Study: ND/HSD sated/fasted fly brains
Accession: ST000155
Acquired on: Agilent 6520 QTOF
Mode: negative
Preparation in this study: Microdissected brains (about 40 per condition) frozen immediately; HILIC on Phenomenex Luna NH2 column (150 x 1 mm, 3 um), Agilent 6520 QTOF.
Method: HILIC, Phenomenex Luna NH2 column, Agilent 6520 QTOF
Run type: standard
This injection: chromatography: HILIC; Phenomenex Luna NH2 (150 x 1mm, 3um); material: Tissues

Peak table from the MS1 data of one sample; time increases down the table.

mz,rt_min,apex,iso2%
368.883,28.37,5.7e2,-
628.746,28.37,5.2e2,-
1042.044,28.37,5.1e2,-
479.296,28.37,4.9e2,-
353.861,28.38,1.1e3,-
59.015,28.38,1.1e3,-
272.885,28.38,8.6e2,-
413.824,28.38,8.6e2,-
209.065,28.38,7.9e2,-
312.988,28.40,9.4e2,-
997.007,28.40,7.2e2,-
416.270,28.40,6.5e2,-
339.031,28.40,5.5e2,-
247.043,28.42,1.2e3,-
353.856,28.43,1.3e3,-
334.012,28.45,5.4e2,-
116.928,28.45,5.1e2,-
261.057,28.45,4.9e2,-
271.154,28.47,6.1e2,-
192.072,28.47,5.7e2,-
271.084,28.47,5.5e2,-
605.996,28.47,5.4e2,-
227.202,28.48,6.6e2,-
263.042,28.48,5.0e2,-
192.069,28.50,7.2e2,-
249.028,28.52,1.2e3,-
536.806,28.55,1.2e3,-
236.177,28.55,5.5e2,-
275.878,28.55,4.9e2,-
365.890,28.57,8.4e2,-
324.022,28.58,5.7e2,-
259.919,28.58,5.7e2,-
281.250,28.58,5.2e2,-
268.898,28.60,6.9e2,-
612.786,28.60,6.4e2,-
275.108,28.60,6.0e2,-
350.110,28.60,4.9e2,-
351.102,28.60,4.9e2,-
416.263,28.62,5.6e2,-
479.296,28.62,5.5e2,-
205.158,28.62,5.4e2,-
330.908,28.62,5.3e2,-
353.860,28.63,1.0e3,-
212.914,28.65,8.4e2,-
116.964,28.65,5.9e2,-
293.178,28.68,9.6e2,-
256.237,28.68,7.1e2,-
168.963,28.68,7.1e2,-
211.923,28.70,6.6e2,-
612.790,28.70,4.8e2,-
257.927,28.72,7.7e2,-
431.838,28.72,7.4e2,-
233.059,28.72,6.5e2,-
268.156,28.72,6.4e2,-
318.146,28.72,4.9e2,-
458.830,28.72,4.8e2,-
552.810,28.75,9.2e2,-
194.934,28.75,8.8e2,-
157.086,28.75,5.1e2,-
881.018,28.75,5.1e2,-
116.961,28.75,5.1e2,-
323.527,28.77,6.3e2,-
1031.990,28.77,5.4e2,-
442.865,28.78,9.5e2,-
117.002,28.78,7.3e2,-
196.994,28.78,5.4e2,-
348.865,28.78,5.1e2,-
212.920,28.80,9.4e2,-
171.101,28.80,7.7e2,-
457.833,28.80,6.4e2,-
536.810,28.80,6.1e2,-
256.235,28.80,5.3e2,-
413.825,28.82,8.8e2,-
330.987,28.82,6.3e2,-
284.267,28.82,5.0e2,-
263.050,28.82,4.7e2,-
272.881,28.83,7.5e2,-
115.078,28.83,6.2e2,-
417.073,28.83,6.1e2,-
275.109,28.83,4.9e2,-
354.855,28.85,1.2e3,-
435.081,28.85,1.2e3,-
491.800,28.87,8.4e2,-
280.986,28.88,6.2e2,-
339.030,28.88,5.1e2,-
157.088,28.88,4.8e2,-
365.887,28.90,8.0e2,-
380.972,28.90,4.9e2,-
1030.020,28.92,1.1e3,-
268.902,28.92,7.7e2,-
116.962,28.92,6.1e2,-
325.016,28.93,8.9e2,-
706.994,28.93,5.9e2,-
353.857,28.95,1.0e3,-
270.933,28.95,8.5e2,-
195.037,28.95,7.2e2,-
432.836,28.95,7.1e2,-
533.814,28.95,7.0e2,-
235.184,28.97,1.2e3,-
212.916,28.97,7.7e2,-
552.811,28.98,8.4e2,-
295.886,28.98,4.8e2,-
209.067,29.00,6.5e2,-
257.924,29.00,5.7e2,-
444.866,29.00,4.9e2,-
1031.978,29.02,6.9e2,-
275.104,29.02,6.1e2,-
413.830,29.05,8.1e2,-
289.909,29.05,7.8e2,-
325.021,29.05,5.9e2,-
268.153,29.05,5.6e2,-
345.012,29.05,5.6e2,-
129.092,29.07,4.7e2,-
388.812,29.08,5.1e2,-
455.833,29.08,5.1e2,-
272.886,29.10,1.1e3,-
983.999,29.10,1.1e3,-
199.169,29.10,8.0e2,-
194.934,29.10,7.4e2,-
908.056,29.10,5.2e2,-
117.001,29.12,7.1e2,-
227.203,29.12,6.5e2,-
195.033,29.12,6.0e2,-
323.021,29.13,1.2e3,-
414.864,29.13,1.2e3,-
550.770,29.13,9.2e2,-
192.071,29.13,6.0e2,-
390.963,29.13,5.9e2,-
215.681,29.15,5.6e2,-
312.983,29.17,1.0e3,-
881.026,29.17,6.6e2,-
727.990,29.17,6.5e2,-
280.987,29.17,6.0e2,-
578.813,29.17,5.1e2,-
318.886,29.18,6.7e2,-
175.164,29.18,4.8e2,-
212.914,29.20,7.5e2,-
281.251,29.20,6.4e2,-
351.095,29.22,5.1e2,-
275.879,29.23,6.6e2,-
518.850,29.23,5.3e2,-
339.037,29.23,5.1e2,-
330.984,29.25,9.7e2,-
157.087,29.25,7.8e2,-
94.981,29.25,5.4e2,-
330.906,29.25,5.4e2,-
533.807,29.27,5.2e2,-
235.181,29.28,1.3e3,-
177.043,29.28,1.0e3,-
492.799,29.30,7.5e2,-
594.773,29.30,7.1e2,-
290.903,29.30,5.2e2,-
426.078,29.30,5.2e2,-
259.921,29.30,4.9e2,-
137.936,29.32,8.5e2,-
227.198,29.32,7.8e2,-
855.981,29.32,5.2e2,-
211.927,29.32,5.1e2,-
312.987,29.33,8.6e2,-
209.067,29.33,8.4e2,-
417.074,29.33,7.7e2,-
268.155,29.33,6.6e2,-
440.871,29.33,6.3e2,-
585.318,29.33,6.0e2,-
275.108,29.33,5.9e2,-
132.997,29.38,5.4e2,-
968.993,29.38,5.0e2,-
550.765,29.40,9.1e2,-
174.057,29.40,8.9e2,-
628.742,29.40,5.2e2,-
114.924,29.43,8.5e2,-
594.777,29.43,6.6e2,-
351.100,29.43,5.9e2,-
284.268,29.43,5.4e2,-
129.090,29.43,5.1e2,-
444.971,29.43,4.7e2,-
215.016,29.45,9.9e2,-
281.249,29.45,5.1e2,-
272.881,29.47,7.6e2,-
115.076,29.48,9.3e2,-
199.171,29.48,7.4e2,-
390.967,29.48,5.7e2,-
345.011,29.48,5.5e2,-
455.836,29.48,5.3e2,-
612.784,29.50,4.8e2,-
536.801,29.52,7.1e2,-
137.939,29.52,5.3e2,-
1017.987,29.52,4.9e2,-
268.904,29.53,5.2e2,-
491.802,29.55,6.0e2,-
827.992,29.55,4.9e2,-
794.007,29.55,4.8e2,-
193.055,29.57,1.3e3,-
535.807,29.57,9.7e2,-
141.016,29.57,6.0e2,-
227.203,29.57,5.7e2,-
388.814,29.58,6.0e2,-
259.917,29.58,5.1e2,-
585.324,29.58,4.7e2,-
177.044,29.60,1.1e3,-
969.003,29.60,5.9e2,-
257.924,29.60,5.4e2,-
413.824,29.62,9.3e2,-
268.899,29.62,6.5e2,-
152.930,29.63,1.0e3,-
171.138,29.65,1.2e3,-
196.995,29.65,5.9e2,-
195.035,29.65,5.8e2,-
318.149,29.65,5.3e2,-
177.041,29.67,1.2e3,-
293.175,29.67,8.5e2,-
211.931,29.67,6.3e2,-
215.012,29.68,1.1e3,-
473.844,29.68,1.1e3,-
330.990,29.68,6.2e2,-
325.016,29.68,6.0e2,-
365.890,29.68,5.5e2,-
211.065,29.68,4.7e2,-
212.917,29.70,9.1e2,-
168.963,29.70,7.3e2,-
1031.977,29.70,6.8e2,-
533.812,29.70,6.7e2,-
271.084,29.70,5.7e2,-
1062.018,29.70,5.5e2,-
195.040,29.70,5.2e2,-
290.906,29.72,7.2e2,-
325.021,29.72,5.8e2,-
313.911,29.72,4.9e2,-
272.883,29.73,8.3e2,-
192.069,29.73,7.0e2,-
432.831,29.73,6.4e2,-
533.805,29.73,5.2e2,-
209.067,29.75,9.5e2,-
275.882,29.75,5.4e2,-
175.164,29.77,4.9e2,-
150.939,29.78,9.8e2,-
94.981,29.78,5.0e2,-
440.873,29.78,4.8e2,-
417.074,29.80,8.9e2,-
112.985,29.80,7.8e2,-
325.014,29.82,6.2e2,-
706.996,29.83,9.2e2,-
275.106,29.83,9.0e2,-
257.924,29.83,7.2e2,-
455.831,29.83,5.2e2,-
962.999,29.83,4.7e2,-
171.139,29.85,1.3e3,-
270.938,29.85,6.6e2,-
280.984,29.85,5.5e2,-
253.023,29.87,1.0e3,-
289.909,29.87,8.4e2,-
270.933,29.87,8.0e2,-
491.797,29.87,7.2e2,-
195.034,29.87,6.8e2,-
594.775,29.88,7.4e2,-
442.871,29.88,6.1e2,-
318.889,29.90,6.4e2,-
138.018,29.90,4.9e2,-
727.992,29.92,6.4e2,-
1017.984,29.92,6.1e2,-
881.023,29.92,5.9e2,-
354.855,29.93,1.0e3,-
605.998,29.93,7.5e2,-
138.934,29.93,6.1e2,-
457.830,29.95,6.6e2,-
325.019,29.97,6.8e2,-
794.006,29.97,4.8e2,-
168.964,29.98,7.2e2,-
275.108,29.98,6.6e2,-
350.108,29.98,5.3e2,-
780.026,29.98,4.7e2,-
150.936,30.00,1.2e3,-
473.844,30.00,9.4e2,-
227.200,30.00,7.8e2,-
261.059,30.00,7.2e2,-
969.006,30.00,6.6e2,-
129.089,30.00,6.0e2,-
413.826,30.00,5.9e2,-
339.033,30.00,5.1e2,-
330.849,30.02,6.2e2,-
291.101,30.02,4.8e2,-
353.856,30.03,8.2e2,-
431.834,30.03,6.2e2,-
1036.055,30.03,5.2e2,-
436.087,30.03,4.9e2,-
351.097,30.05,5.3e2,-
807.990,30.07,7.2e2,-
199.170,30.07,6.2e2,-
139.007,30.07,6.0e2,-
116.963,30.08,7.9e2,-
585.333,30.08,5.0e2,-
330.912,30.08,4.9e2,-
330.991,30.12,8.2e2,-
371.873,30.12,8.0e2,-
289.913,30.13,6.6e2,-
129.093,30.13,5.8e2,-
192.074,30.13,5.3e2,-
253.024,30.15,1.0e3,-
193.057,30.15,8.8e2,-
390.966,30.15,5.5e2,-
261.063,30.15,4.8e2,-
59.018,30.17,6.7e2,-
390.816,30.17,4.9e2,-
338.901,30.18,1.1e3,-
209.938,30.18,6.7e2,-
205.162,30.18,5.5e2,-
174.064,30.20,7.7e2,-
457.843,30.25,5.3e2,-
492.809,30.25,5.2e2,-
476.854,30.27,1.1e3,-
372.882,30.27,9.6e2,-
473.854,30.27,8.5e2,-
550.773,30.27,6.8e2,-
458.840,30.28,5.7e2,-
491.811,30.28,5.5e2,-
235.190,30.30,1.2e3,-
353.866,30.30,9.5e2,-
312.911,30.30,8.6e2,-
594.782,30.30,7.5e2,-
289.921,30.30,5.0e2,-
435.094,30.32,1.2e3,-
456.844,30.32,1.2e3,-
366.895,30.32,1.0e3,-
177.051,30.32,9.1e2,-
114.935,30.32,6.3e2,-
414.880,30.33,1.1e3,-
325.032,30.35,6.6e2,-
272.890,30.37,6.9e2,-
533.818,30.37,4.9e2,-
165.029,30.38,1.3e3,-
311.908,30.38,8.0e2,-
417.078,30.38,6.1e2,-
94.988,30.38,6.0e2,-
431.834,30.38,5.5e2,-
390.819,30.38,5.0e2,-
372.865,30.42,7.7e2,-
116.962,30.43,5.7e2,-
193.055,30.45,9.9e2,-
881.026,30.48,5.3e2,-
473.845,30.50,9.7e2,-
212.914,30.50,8.1e2,-
535.805,30.50,7.2e2,-
536.801,30.50,5.6e2,-
281.247,30.50,4.8e2,-
196.904,30.52,8.8e2,-
174.059,30.52,7.8e2,-
293.175,30.52,7.0e2,-
139.007,30.52,6.3e2,-
330.991,30.52,6.0e2,-
271.085,30.52,5.2e2,-
263.047,30.52,4.7e2,-
235.181,30.53,1.2e3,-
476.839,30.53,1.2e3,-
253.021,30.55,1.0e3,-
312.987,30.55,9.4e2,-
290.908,30.55,5.5e2,-
175.163,30.55,5.1e2,-
194.905,30.57,1.2e3,-
727.994,30.57,7.8e2,-
209.934,30.57,7.5e2,-
117.001,30.57,7.5e2,-
293.179,30.57,5.7e2,-
1062.019,30.57,5.4e2,-
417.074,30.58,7.2e2,-
550.767,30.60,6.4e2,-
272.881,30.60,6.3e2,-
268.155,30.60,5.1e2,-
491.801,30.60,5.1e2,-
227.202,30.62,6.9e2,-
192.068,30.62,5.5e2,-
458.827,30.62,4.8e2,-
211.929,30.63,5.4e2,-
594.774,30.65,7.4e2,-
432.830,30.65,5.9e2,-
585.326,30.65,4.7e2,-
261.058,30.67,7.9e2,-
293.177,30.67,6.0e2,-
983.993,30.68,1.2e3,-
177.039,30.68,1.2e3,-
312.901,30.70,1.2e3,-
311.903,30.72,1.0e3,-
289.909,30.72,7.4e2,-
194.903,30.73,1.2e3,-
395.869,30.73,1.1e3,-
212.919,30.73,8.7e2,-
233.045,30.73,6.2e2,-
196.993,30.73,5.3e2,-
271.156,30.73,4.9e2,-
284.266,30.73,4.7e2,-
256.237,30.78,6.8e2,-
413.824,30.78,5.6e2,-
175.164,30.78,5.1e2,-
272.879,30.80,7.3e2,-
535.809,30.82,8.1e2,-
293.178,30.82,6.6e2,-
457.828,30.82,5.4e2,-
150.935,30.83,1.1e3,-
195.033,30.83,6.6e2,-
263.045,30.83,5.6e2,-
414.873,30.85,9.6e2,-
